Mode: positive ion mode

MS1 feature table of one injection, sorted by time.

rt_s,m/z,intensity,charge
989,603.516,4.3e1,-
989,589.514,3.5e1,-
989,708.630,2.7e1,-
989,338.323,2.4e1,-
989,714.638,2.3e1,-
989,484.453,1.9e1,-
989,634.578,7.3e1,-
989,624.598,5.7e1,1
989,706.458,5.6e1,-
989,661.609,2.9e1,-
989,544.457,2.1e1,-
989,511.471,1.9e1,-
990,625.154,3.9e1,-
990,146.981,3.1e1,-
990,559.457,1.8e1,-
990,538.491,5.5e1,-
990,650.599,5.1e1,-
990,651.614,2.9e1,-
990,675.605,2.4e1,-
990,143.965,2.4e1,-
990,685.574,1.8e1,-
991,550.501,5.4e1,-
991,716.642,3.5e1,-
991,670.565,3.4e1,-
991,129.992,3.0e1,-
991,584.574,2.4e1,-
991,525.474,2.1e1,-
991,620.562,7.8e1,-
991,591.518,4.2e1,-
991,560.479,3.6e1,-
991,621.574,3.6e1,-
991,569.543,3.2e1,-
991,720.669,2.5e1,-
991,141.976,1.4e1,-
992,660.588,5.9e1,-
992,658.572,5.5e1,-
992,614.508,4.3e1,-
992,574.486,4.0e1,-
992,623.586,3.7e1,-
992,129.988,2.7e1,-
992,103.964,2.2e1,-
992,304.960,2.0e1,-
992,605.544,3.9e1,-
992,666.646,3.5e1,-
992,639.154,1.7e1,-
992,627.505,1.5e1,-
993,565.504,4.9e1,-
993,602.520,4.9e1,-
993,524.473,4.8e1,-
993,567.529,4.2e1,-
993,577.505,3.9e1,-
993,563.481,3.4e1,-
993,663.602,2.7e1,-
993,587.487,2.5e1,-
993,728.649,1.9e1,-
993,482.441,1.6e1,-
993,105.963,1.4e1,-
993,642.547,4.1e1,-
993,702.629,3.8e1,-
993,615.527,3.2e1,-
993,535.455,2.6e1,-
993,937.510,1.4e1,-
994,590.518,7.0e1,-
994,610.572,6.0e1,-
994,660.583,5.5e1,-
994,554.529,4.8e1,-
994,600.494,3.8e1,-
994,215.123,3.3e1,-
994,158.965,3.2e1,-
994,558.454,2.0e1,-
994,568.540,6.5e1,-
994,562.494,5.6e1,-
994,554.521,5.5e1,1
994,605.528,4.1e1,-
994,672.597,3.3e1,-
994,523.469,2.9e1,-
994,730.634,2.5e1,-
995,624.583,4.7e1,-
995,674.615,4.5e1,-
995,546.459,2.7e1,-
995,185.116,2.0e1,-
995,521.440,1.6e1,-
995,608.570,7.0e1,-
995,646.579,6.2e1,-
995,662.610,6.0e1,-
995,536.480,5.6e1,1
995,635.579,4.4e1,-
995,607.539,3.7e1,-
995,555.535,2.5e1,-
995,139.995,1.7e1,-
995,383.253,1.6e1,-
996,524.484,4.5e1,-
996,639.613,3.3e1,-
996,720.683,2.3e1,-
996,608.561,7.2e1,-
996,508.448,4.4e1,-
996,700.622,3.4e1,-
996,338.334,2.4e1,-
996,481.403,1.4e1,-
997,485.344,7.8e1,-
